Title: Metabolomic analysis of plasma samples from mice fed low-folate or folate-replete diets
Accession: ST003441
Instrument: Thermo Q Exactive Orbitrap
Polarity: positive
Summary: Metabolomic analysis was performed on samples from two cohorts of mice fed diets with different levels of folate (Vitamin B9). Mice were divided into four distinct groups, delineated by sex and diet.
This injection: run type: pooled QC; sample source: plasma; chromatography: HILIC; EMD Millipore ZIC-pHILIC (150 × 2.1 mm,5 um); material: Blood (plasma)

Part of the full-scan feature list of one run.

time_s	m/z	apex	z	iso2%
409	139.042	9.2e4	-	-
409	438.178	7.7e4	-	-
409	182.067	7.2e4	-	-
409	168.102	6.3e4	-	-
410	212.177	3.4e5	-	-
410	257.149	2.8e5	-	-
410	391.960	1.4e5	-	-
410	283.138	1.1e5	-	-
410	657.202	8.9e4	-	-
410	168.113	8.1e4	-	-
410	807.571	7.5e4	-	-
410	131.962	6.6e4	-	-
410	148.061	5.5e4	-	-
410	578.273	5.2e4	-	-
411	204.134	4.5e5	-	-
411	152.047	3.9e5	-	-
411	286.076	2.5e5	-	-
411	241.998	2.3e5	-	-
411	113.107	2.1e5	-	-
411	182.085	1.6e5	-	-
411	212.078	1.4e5	-	-
411	227.064	1.4e5	-	-
411	228.134	1.3e5	-	-
411	128.082	1.3e5	-	-
411	290.035	1.1e5	-	-
411	332.929	9.4e4	-	-
411	265.035	9.4e4	-	-
411	208.108	8.3e4	-	-
411	123.081	7.8e4	-	-
411	144.993	7.4e4	-	-
411	754.217	7.3e4	-	-
411	256.129	6.9e4	-	-
412	405.199	3.5e5	1	-
412	93.045	1.4e5	-	-
412	234.918	1.2e5	-	-
412	180.077	1.2e5	-	-
412	367.149	1.0e5	-	-
412	152.082	9.1e4	-	-
412	243.997	9.0e4	-	-
412	161.092	8.7e4	-	-
412	100.039	8.0e4	-	-
412	169.086	7.9e4	-	-
412	236.082	6.9e4	-	-
412	90.055	6.1e4	-	-
413	291.031	3.8e5	-	-
413	280.139	3.7e5	-	-
413	105.954	2.4e5	-	-
413	100.112	1.5e5	-	-
413	134.081	1.5e5	-	-
413	217.068	1.4e5	-	-
413	302.121	1.4e5	-	-
413	369.008	1.2e5	-	-
413	165.102	8.6e4	-	-
413	330.931	7.8e4	-	-
413	107.070	6.5e4	-	-
413	209.069	6.1e4	-	-
413	257.165	6.1e4	-	-
413	140.959	5.8e4	-	-
413	154.097	5.2e4	-	-
415	194.118	4.5e5	-	-
415	140.048	4.3e5	-	-
415	261.121	2.2e5	-	-
415	729.367	1.2e5	2	-
415	212.897	1.1e5	-	-
415	319.136	9.5e4	-	-
415	210.113	7.8e4	-	-
415	145.979	7.2e4	-	-
415	227.038	7.0e4	-	-
416	121.966	4.1e5	-	-
416	114.055	3.1e5	-	-
416	193.095	2.4e5	-	-
416	139.006	2.3e5	-	-
416	240.095	2.2e5	-	-
416	188.128	1.7e5	-	-
416	142.098	1.5e5	-	-
416	384.221	1.4e5	-	-
416	212.066	1.1e5	-	-
416	283.032	1.1e5	-	-
416	153.066	8.3e4	-	-
416	424.186	7.5e4	-	-
416	212.164	6.9e4	-	-
416	222.113	6.7e4	-	-
416	615.260	5.7e4	-	-
417	159.076	2.0e5	-	-
417	190.107	1.9e5	-	-
417	218.114	1.4e5	-	-
417	703.573	7.4e4	-	-
418	201.087	2.2e5	-	-
418	144.928	1.3e5	-	-
418	188.103	1.2e5	-	-
418	789.616	1.1e5	-	-
418	203.053	1.1e5	-	-
418	209.056	1.1e5	-	-
418	331.002	9.2e4	-	-
418	478.146	6.9e4	-	-
418	157.083	6.0e4	-	-
418	248.164	5.2e4	-	-
419	74.024	2.1e5	-	-
419	396.915	2.1e5	-	-
419	179.064	7.5e4	-	-
419	89.079	6.2e4	-	-
421	120.066	1.0e5	-	-
421	130.032	5.1e4	-	-
422	125.107	1.9e5	-	-
422	245.077	1.0e5	-	-
422	213.160	9.6e4	-	-
422	249.185	8.9e4	-	-
422	250.988	8.6e4	-	-
422	220.133	7.8e4	-	-
422	289.040	7.0e4	-	-
422	275.104	6.9e4	-	-
422	295.186	6.6e4	-	-
422	278.903	5.6e4	-	-
423	217.155	2.8e5	-	-
423	166.975	9.6e4	-	-
423	232.118	7.0e4	-	-
423	98.060	6.5e4	-	-
423	870.703	6.4e4	-	-
424	446.167	6.0e4	-	-
424	203.223	4.9e4	-	-
425	927.574	4.6e5	-	-
425	160.097	3.0e5	-	-
425	166.072	1.7e5	-	-
425	198.124	9.9e4	-	-
425	284.134	9.3e4	-	-
425	336.193	7.3e4	-	-
425	156.102	7.0e4	-	-
425	196.097	6.6e4	-	-
425	107.070	5.7e4	-	-
427	326.843	1.3e5	-	-
427	229.199	7.7e4	-	-
427	137.071	7.2e4	-	-
427	164.067	5.6e4	-	-
427	280.162	5.5e4	-	-
428	212.178	3.9e5	-	-
428	129.102	3.7e5	-	-
428	212.016	2.9e5	-	-
428	84.081	2.9e5	-	-
428	118.081	2.2e5	-	-
428	341.174	1.0e5	-	-
428	227.103	8.3e4	-	-
428	271.166	6.8e4	-	-
428	127.106	5.9e4	-	-
429	212.112	2.2e5	-	-
429	892.718	1.4e5	-	-
429	273.048	1.1e5	-	-
429	212.075	1.1e5	-	-
429	835.603	7.2e4	-	-
429	212.132	6.7e4	-	-
430	927.018	3.4e5	-	-
430	927.685	3.0e5	-	-
430	257.074	2.7e5	-	-
430	186.160	1.8e5	-	-
430	876.885	1.7e5	-	-
430	301.111	1.3e5	-	-
430	283.126	1.2e5	-	-
430	244.118	9.6e4	-	-
430	524.216	8.9e4	-	-
430	215.035	8.8e4	-	-
430	97.076	7.3e4	-	-
431	893.289	3.1e5	-	-
431	159.113	2.6e5	-	-
431	262.091	2.3e5	-	-
431	290.269	2.0e5	-	-
431	927.907	1.8e5	-	-
431	123.097	1.8e5	-	-
431	614.180	1.6e5	-	-
431	759.106	9.2e4	-	-
431	876.661	9.0e4	-	-
431	270.148	8.9e4	-	-
431	171.099	7.8e4	-	-
433	733.255	5.8e5	1	14
433	927.796	2.5e5	-	-
433	834.315	2.1e5	-	-
433	118.120	2.0e5	-	-
433	926.907	1.8e5	-	-
433	356.218	1.7e5	-	-
433	758.833	1.7e5	-	-
433	273.041	1.3e5	-	-
433	196.064	1.3e5	-	-
433	184.108	9.4e4	-	-
433	207.019	6.1e4	-	-
433	90.063	5.6e4	-	-
434	833.113	1.3e5	-	-
434	421.200	1.3e5	-	-
434	221.034	1.3e5	-	-
434	416.028	9.5e4	-	-
434	236.916	9.2e4	-	-
434	245.149	9.0e4	-	-
434	76.088	8.9e4	-	-
434	374.213	7.9e4	-	-
434	336.147	6.3e4	-	-
434	120.056	6.1e4	-	-
434	739.269	5.9e4	-	-
435	834.717	5.3e5	-	-
435	162.050	5.1e5	-	-
435	212.012	3.8e5	-	-
435	500.297	3.5e5	1	-
435	96.081	2.3e5	-	-
435	119.083	2.1e5	-	-
